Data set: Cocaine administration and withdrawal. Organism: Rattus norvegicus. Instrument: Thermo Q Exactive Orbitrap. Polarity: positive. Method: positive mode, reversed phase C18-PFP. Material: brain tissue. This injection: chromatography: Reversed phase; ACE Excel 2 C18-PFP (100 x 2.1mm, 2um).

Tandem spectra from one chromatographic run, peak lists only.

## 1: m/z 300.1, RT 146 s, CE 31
large [above 30% of base peak]: m/z 283.1
small [below 10%]: m/z 268.1

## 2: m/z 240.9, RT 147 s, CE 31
large [above 30% of base peak]: m/z 143.2, 222.2, 223.1
medium [10-30%]: m/z 212.1, 224.2, 213.0, 231.4, 181.3, 197.1, 180.3, 195.2, 232.4
small [below 10%]: m/z 208.0, 199.2, 182.2, 196.1, 205.3, 183.2, 194.2, 211.2, 164.1, 209.1

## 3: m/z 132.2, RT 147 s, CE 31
large [above 30% of base peak]: m/z 86.1

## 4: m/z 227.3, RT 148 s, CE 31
large [above 30% of base peak]: m/z 209.2
small [below 10%]: m/z 100.1, 210.2, 117.2

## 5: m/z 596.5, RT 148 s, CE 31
large [above 30% of base peak]: m/z 460.7, 501.8, 488.0
medium [10-30%]: m/z 502.6, 525.9, 452.4
small [below 10%]: m/z 492.8, 526.7, 403.9, 583.2, 488.9, 493.4, 527.4, 575.2, 341.4, 479.0, 459.9, 543.6, 443.4, 503.4, 542.6, 394.7

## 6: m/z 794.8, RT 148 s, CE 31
large [above 30% of base peak]: m/z 717.3, 782.2, 690.8, 723.1, 690.0, 681.5
medium [10-30%]: m/z 779.7, 732.7, 779.0, 537.2, 718.2, 594.4, 711.4, 768.2, 783.0, 661.4, 757.5, 682.5, 592.2, 575.4, 710.5
small [below 10%]: m/z 784.2

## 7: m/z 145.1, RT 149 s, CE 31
large [above 30% of base peak]: m/z 85.1, 127.0
small [below 10%]: m/z 86.1, 103.1, 99.2

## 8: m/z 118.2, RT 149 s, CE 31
large [above 30% of base peak]: m/z 72.1
small [below 10%]: m/z 100.1

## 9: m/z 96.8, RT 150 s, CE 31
large [above 30% of base peak]: m/z 69.3, 79.1
medium [10-30%]: m/z 55.2, 68.5, 67.3
small [below 10%]: m/z 56.3

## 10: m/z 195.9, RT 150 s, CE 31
large [above 30% of base peak]: m/z 164.0
small [below 10%]: m/z 178.1, 154.2, 177.1, 138.2, 151.1, 179.1, 133.2, 137.1, 167.1, 89.2, 181.7, 168.2, 169.2, 150.1, 153.1, 149.1, 70.2, 136.3, 152.2, 186.8

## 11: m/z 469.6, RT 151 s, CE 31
large [above 30% of base peak]: m/z 448.9
medium [10-30%]: m/z 457.4, 189.1
small [below 10%]: m/z 402.3, 458.1, 446.2, 442.8, 407.1, 317.4, 161.2, 416.2, 286.2, 400.7, 451.4, 407.8, 448.3, 304.2, 403.1, 408.9, 428.4, 443.9, 398.2

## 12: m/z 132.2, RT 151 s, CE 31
large [above 30% of base peak]: m/z 86.1
small [below 10%]: m/z 113.2, 114.2, 103.1
